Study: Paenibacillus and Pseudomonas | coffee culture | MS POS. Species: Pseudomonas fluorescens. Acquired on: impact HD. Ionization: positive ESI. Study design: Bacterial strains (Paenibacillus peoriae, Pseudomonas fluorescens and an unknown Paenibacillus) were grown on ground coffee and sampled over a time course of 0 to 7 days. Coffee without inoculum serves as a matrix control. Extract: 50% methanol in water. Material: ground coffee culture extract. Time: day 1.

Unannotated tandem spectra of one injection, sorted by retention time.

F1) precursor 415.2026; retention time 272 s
strong (>30%): 119.045 371.202
medium (5-30%): 259.100 135.042 107.043 353.187 120.049 195.059 241.090 372.205 389.211 80.985 91.008
weak (<5%): 413.202 136.043 117.030

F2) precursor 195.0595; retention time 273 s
strong (>30%): 138.029 195.060
medium (5-30%): 110.029 123.003 83.012 139.032

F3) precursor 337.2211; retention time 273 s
strong (>30%): 337.222
medium (5-30%): 80.984
weak (<5%): 309.203 200.044 335.161 171.064 278.089 256.081 239.061 195.060 252.081 259.102 307.077 320.100 107.009 267.103 229.114 296.102 176.040 137.061 110.054 335.138

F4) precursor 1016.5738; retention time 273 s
strong (>30%): 1016.574
weak (<5%): 483.277 484.279 679.401 597.370 491.280 945.537 590.355 412.238 596.364 413.238 1013.594 1014.575 509.289 309.165 86.048 598.369 512.307 513.309 584.340 792.497 946.538

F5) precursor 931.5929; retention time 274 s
strong (>30%): 931.592
weak (<5%): 929.575 818.506 928.570 819.509 320.145 666.427 86.048 577.382 667.422 182.088 295.184 578.376 927.549 394.257 377.171 496.318 478.307 424.304 505.334 395.263 495.345

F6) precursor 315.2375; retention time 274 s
strong (>30%): 95.040 81.020 135.080 93.024 121.061 79.005 107.042 147.080 109.059
medium (5-30%): 131.047 139.076 149.024 123.077 119.045 125.058 279.213 91.008 97.019 133.065 105.025 67.001 159.084

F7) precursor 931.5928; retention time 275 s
strong (>30%): 931.593
weak (<5%): 818.506 929.575 577.381 424.309 377.171 928.564 666.425 819.507 537.400 478.305 311.216 295.186 576.378 394.258 320.147 927.561 395.263 296.189 477.298 887.570 667.425

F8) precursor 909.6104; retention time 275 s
strong (>30%): 576.375 477.302 295.185 665.426 394.260 495.313 182.088 594.386 577.379
medium (5-30%): 666.431 478.304 395.264 778.512 311.217 424.310 296.186 496.317 366.263 595.388 377.170 371.219 154.088

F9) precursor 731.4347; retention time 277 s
strong (>30%): 731.435
medium (5-30%): 618.348 619.351
weak (<5%): 505.258 572.339 437.267 520.309 620.356 600.333 395.224 337.219 459.250 506.264

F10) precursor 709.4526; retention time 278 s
strong (>30%): 394.224 295.148 465.264
medium (5-30%): 395.226 72.029 466.266 296.151 157.100 185.100 183.084 86.048 245.165 366.227
weak (<5%): 155.084 171.081 578.353 254.129

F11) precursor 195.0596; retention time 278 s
strong (>30%): 138.029
medium (5-30%): 195.060 110.029 123.003 139.033 83.012

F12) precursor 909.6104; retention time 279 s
strong (>30%): 576.375 477.302 295.184 665.425 394.260 495.314 182.088 594.386 577.378
medium (5-30%): 666.429 478.306 395.263 778.512 296.187 496.316 595.389 366.263 371.216 272.141 154.089 578.381 779.514

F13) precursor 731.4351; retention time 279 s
strong (>30%): 731.437
medium (5-30%): 618.347 619.352
weak (<5%): 505.258 572.340 437.265 620.355 195.057 520.306 600.333 729.389 337.221 229.131 728.479

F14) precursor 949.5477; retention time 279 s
strong (>30%): 949.546
weak (<5%): 947.566 519.351 406.262 320.145 377.171 293.169 378.176 439.293 403.262 325.198 632.437 903.529 516.351 909.547 438.290 424.306 946.569 86.049 520.352 407.262 517.342

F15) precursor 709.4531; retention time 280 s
strong (>30%): 394.223 295.149 465.265
medium (5-30%): 395.225 183.084 296.151 466.268 72.029 185.101 157.102 366.225 86.049 195.061 171.083 245.165 254.128
weak (<5%): 396.235 578.354 707.420

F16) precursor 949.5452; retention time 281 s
strong (>30%): 949.546
medium (5-30%): 947.567 320.146
weak (<5%): 424.307 377.172 519.351 311.218 903.533 293.171 909.543 406.258 325.201 403.262 537.394 517.341 632.435 378.176 946.574 516.350 155.047 439.291 904.539

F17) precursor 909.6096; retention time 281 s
strong (>30%): 576.374 477.302 295.185 665.424 394.260 182.088 495.314 594.386 577.377 666.428
medium (5-30%): 478.305 296.188 395.267 778.511 496.316 595.388 366.264 154.089 201.096 272.141 267.186 371.218

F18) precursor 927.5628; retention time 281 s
strong (>30%): 377.171 927.560 438.289 665.427 325.197 576.375
medium (5-30%): 295.184 394.261 477.301 495.314 378.174 551.379 594.385 267.188 439.292 666.426 577.377 86.049 182.088 778.513 223.083 302.133

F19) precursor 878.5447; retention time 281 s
strong (>30%): 878.544
medium (5-30%): 731.471
weak (<5%): 732.475 311.219 876.527 320.144 425.311 312.221 424.308 86.049 531.381 321.149

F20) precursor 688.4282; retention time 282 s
strong (>30%): 688.428
medium (5-30%): 591.372 195.059 545.365
weak (<5%): 376.212 592.379 279.150 120.040 478.286 686.371 685.363 477.297 686.289 70.012 86.048 449.265 348.218 325.140 573.362 321.145 447.254 644.463

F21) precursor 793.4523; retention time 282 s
strong (>30%): 793.453
medium (5-30%): 646.380 647.384
weak (<5%): 320.145 791.473 321.150 648.388 86.049 342.128 337.260

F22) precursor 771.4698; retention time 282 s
strong (>30%): 320.146
medium (5-30%): 321.149 155.048 339.214 86.049 223.083
weak (<5%): 340.216 433.236 70.013 452.304

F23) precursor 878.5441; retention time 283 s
strong (>30%): 878.545
medium (5-30%): 876.500 731.474
weak (<5%): 732.479 320.145 311.219 312.222 425.314 86.049 875.478 424.307 195.060 875.384 591.371 211.122 733.482 876.380 662.338 245.112 155.046 136.037 245.164

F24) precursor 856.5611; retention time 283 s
strong (>30%): 311.217 424.309 320.145
medium (5-30%): 537.399 425.311 86.049 312.219 433.238 155.048 198.120 321.148 227.153 538.398 302.135 403.188
weak (<5%): 309.204 319.161

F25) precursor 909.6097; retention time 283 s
strong (>30%): 576.374 295.184 477.301 665.423 394.261 495.313 182.087 594.384 591.367 491.281
medium (5-30%): 309.167 577.376 666.429 478.305 492.286 395.262 778.514 196.068 595.389 296.186 892.527 366.262

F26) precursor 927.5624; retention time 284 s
strong (>30%): 927.560 377.171
medium (5-30%): 438.288 325.197 925.515 576.376 267.187 665.428 378.176 477.303 594.385 394.261 295.184 551.378 666.425 86.049 182.087 495.315 320.146 326.198
weak (<5%): 577.374 778.510

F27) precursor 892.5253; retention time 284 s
strong (>30%): 892.525
medium (5-30%): 745.451
weak (<5%): 746.454 320.146 325.198 438.289 321.148 439.291 747.458 326.201 295.184

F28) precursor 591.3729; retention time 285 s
strong (>30%): 591.373 478.284
medium (5-30%): 479.286 365.191
weak (<5%): 195.058 432.274 366.199 380.240 589.350 252.099 480.290

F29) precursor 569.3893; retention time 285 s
strong (>30%): 86.049 245.165
medium (5-30%): 325.197 313.259 195.060 184.103 297.202 199.151 326.201 87.050 567.321 246.168 567.241 120.040
weak (<5%): 185.105 566.283 438.288 132.064

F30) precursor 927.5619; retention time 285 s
strong (>30%): 927.561
medium (5-30%): 377.172 438.291 925.511 325.197 665.423 295.184 576.376 394.262
weak (<5%): 320.145 267.188 814.470 439.291 477.299 495.312 551.380 924.459 492.285 490.258 594.385 182.088 666.434

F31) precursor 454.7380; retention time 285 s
strong (>30%): 381.200 381.702 352.686 454.739 120.041
medium (5-30%): 353.187 358.196 382.202 332.178 329.683 349.176

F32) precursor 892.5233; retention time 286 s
strong (>30%): 892.524
medium (5-30%): 745.452
weak (<5%): 746.454 320.145 325.197 438.289 439.293 321.148 747.457 326.200

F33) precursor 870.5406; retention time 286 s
strong (>30%): 320.146 438.289 325.198
medium (5-30%): 439.293 86.049 551.379 321.149 326.201 155.047 433.237 297.201 552.382
weak (<5%): 410.292

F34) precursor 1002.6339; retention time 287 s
strong (>30%): 669.399 758.450 570.326 388.212 487.286 588.338 670.402 759.452 275.120
medium (5-30%): 687.409 571.332 488.288 1000.594 688.415 389.214 178.056 589.342 871.539 999.572 459.291 360.217 272.141

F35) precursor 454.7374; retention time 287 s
strong (>30%): 381.199 120.041 381.701 352.686 454.738
medium (5-30%): 382.203 329.681 358.195 353.189 373.213 411.218 290.163 452.205 353.689 453.170 453.224 332.174 383.201 80.984 380.708 433.187
weak (<5%): 256.126

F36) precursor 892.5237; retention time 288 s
strong (>30%): 892.524
medium (5-30%): 745.451
weak (<5%): 320.146 746.454 461.309 235.121 321.150 325.197 348.216 439.292 438.291 747.458 465.336 352.251 86.050 155.048 239.152

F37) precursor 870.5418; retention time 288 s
strong (>30%): 320.145 438.289 325.198
medium (5-30%): 439.292 86.049 551.379 326.201 321.149 155.048 297.201 433.237 552.381 319.162 410.292

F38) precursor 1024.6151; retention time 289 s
strong (>30%): 1024.616
weak (<5%): 477.301 1021.557 576.375 1022.593 911.533 665.422 394.259 670.396 520.338 1020.560 438.287 320.144 295.186 571.330 778.510 1020.615 759.452 487.283 647.412 478.310 912.530

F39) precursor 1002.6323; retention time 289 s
strong (>30%): 999.569 998.564 669.398 1000.570 570.328 758.450 388.212
medium (5-30%): 487.289 687.410 588.340 670.403 759.454 275.121 571.331 589.344 576.376 477.301 488.288 459.295 295.186 665.427 394.259

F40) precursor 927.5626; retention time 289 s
strong (>30%): 927.561
weak (<5%): 925.511 814.473 380.244 320.149 325.200 520.333 267.148 493.332 86.049 438.289 492.284 665.429 576.372 477.302 184.045 377.170 182.088 778.506 924.486 577.372 295.186

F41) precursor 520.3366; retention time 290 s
strong (>30%): 184.044
medium (5-30%): 104.063 520.336 185.047 124.961
weak (<5%): 86.049

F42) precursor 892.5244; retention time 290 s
strong (>30%): 892.524
medium (5-30%): 320.146 235.121 461.307 348.214 745.451
weak (<5%): 321.149 462.301 746.458 349.208 574.396 433.238 236.125 155.047 351.216 747.459 86.049 463.305 439.295 325.197 326.202 223.083

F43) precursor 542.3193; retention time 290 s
strong (>30%): 483.243
medium (5-30%): 104.064 146.946 484.247 337.259 542.320
weak (<5%): 485.251

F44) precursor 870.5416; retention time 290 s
strong (>30%): 320.145 438.289 325.198
medium (5-30%): 439.292 86.049 551.380 321.150 326.201 155.048 297.200 433.237 552.382
weak (<5%): 410.292 319.162 223.082

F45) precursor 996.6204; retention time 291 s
strong (>30%): 996.620
weak (<5%): 465.263 394.225 578.356 320.145 883.535 520.336 583.346 388.212 579.360 561.360 542.324 731.461 512.314 669.397 466.272 438.283 927.553 487.288 570.331 674.455 758.445

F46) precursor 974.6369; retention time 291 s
strong (>30%): 641.403 542.333 360.217 730.453 459.289 465.264 560.344 247.122 394.224 659.417 731.457 642.410 543.335
medium (5-30%): 561.343 583.345 578.354 361.221 520.338 660.419 512.308 466.272 972.561

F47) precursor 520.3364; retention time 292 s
strong (>30%): 184.044
medium (5-30%): 104.064 520.337 185.047 124.961 86.049

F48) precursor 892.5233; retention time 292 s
strong (>30%): 892.523
medium (5-30%): 320.146 745.447
weak (<5%): 348.215 461.307 235.121 464.305 746.455 182.087 321.149 462.303 477.303 295.184 351.214 86.048 433.237 890.532 349.203 323.219 155.047 576.369 747.457

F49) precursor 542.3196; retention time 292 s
strong (>30%): 483.243 146.947
medium (5-30%): 337.258 484.245 542.318 104.064 195.060 338.266 485.250
weak (<5%): 86.047

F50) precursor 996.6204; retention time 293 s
strong (>30%): 996.622
medium (5-30%): 927.564 320.147 438.290 928.568 994.593
weak (<5%): 335.184 883.535 465.261 448.275 578.355 669.397 394.224 583.341 993.580 433.242 487.287 561.364 570.336 562.364 994.713 388.218

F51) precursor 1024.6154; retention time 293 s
strong (>30%): 1024.617
medium (5-30%): 1022.573 394.254 520.335 477.305 1021.546 438.291 295.180 195.059
weak (<5%): 576.374 1021.626 665.415 1020.599 478.287 543.325 590.345 577.380 320.147 542.319 495.314 325.200 184.041

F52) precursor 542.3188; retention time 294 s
strong (>30%): 483.244 146.946 337.261
medium (5-30%): 104.064 484.246 542.319 195.059 485.247 539.287 86.050
weak (<5%): 338.265 430.265 164.963 359.241

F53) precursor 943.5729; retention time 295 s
strong (>30%): 943.572
medium (5-30%): 431.255 544.353 796.498 391.187
weak (<5%): 320.148 360.219 438.288 432.264 184.044 665.429 545.345 325.198 261.142 518.326 86.048 195.061 941.563 940.524 941.462 394.260 281.200

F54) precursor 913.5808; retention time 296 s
strong (>30%): 913.581
medium (5-30%): 479.353 366.263
weak (<5%): 320.145 592.441 800.497 253.170 911.560 182.087 480.355 195.059 367.266 801.500 477.306 295.185 577.377 478.312 593.447 395.264 394.260 782.488 319.158

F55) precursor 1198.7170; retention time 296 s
strong (>30%): 1198.719
medium (5-30%): 1196.696 1195.694
weak (<5%): 1194.683 666.431 665.425 496.337 394.260 779.519 667.431 295.187 577.375 778.498 576.377 780.513 182.087 478.303 477.301 296.187 542.314 583.332 595.389

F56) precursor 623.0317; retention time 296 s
strong (>30%): 623.032 540.003 477.983
medium (5-30%): 558.013 475.986 393.961 455.979 415.965 413.968 351.947 541.003 195.061 331.941
weak (<5%): 559.018 353.942 287.931

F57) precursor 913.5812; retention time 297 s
strong (>30%): 913.582
medium (5-30%): 479.354 366.264 320.145 253.170 592.444 480.358
weak (<5%): 367.266 800.497 593.449 433.237 321.151 254.171 197.173 295.187 182.086 911.565 478.306 155.047 477.302 225.172 910.568

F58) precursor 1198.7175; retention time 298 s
strong (>30%): 1198.719
medium (5-30%): 1195.694 1194.684
weak (<5%): 1196.689 666.422 665.429 779.512 577.382 576.376 496.341 518.312 595.396 778.507 667.431 495.312 583.338 892.590 394.271 195.058 295.181 542.315 780.521

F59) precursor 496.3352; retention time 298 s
strong (>30%): 184.044
medium (5-30%): 496.336 104.064 185.048 124.960
weak (<5%): 86.049 313.260

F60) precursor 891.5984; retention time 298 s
strong (>30%): 477.302 295.184 182.088 576.373
medium (5-30%): 394.260 478.305 647.414 577.379 296.187 648.420 154.090 183.092 395.264 366.264 267.186 245.163 760.504 518.319
weak (<5%): 479.304 282.160 195.063

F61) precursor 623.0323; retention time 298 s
strong (>30%): 623.032 540.005 477.984
medium (5-30%): 558.017 393.960 475.986 455.982 415.963 413.969 541.007 351.948 331.940 195.059 289.926 457.977 478.987
weak (<5%): 349.954 353.942 395.953 287.928 411.969 621.298

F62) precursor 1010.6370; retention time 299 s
strong (>30%): 1010.637
medium (5-30%): 518.318 1007.603 496.330 459.228
weak (<5%): 1008.579 575.382 1006.603 520.335 519.320 477.305 897.553 320.145 462.285 1008.635 377.173 295.184 104.064 438.279 497.342 349.204 325.200

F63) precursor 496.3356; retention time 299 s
strong (>30%): 184.044
medium (5-30%): 104.063 496.335 124.960 185.046 86.049
weak (<5%): 313.258
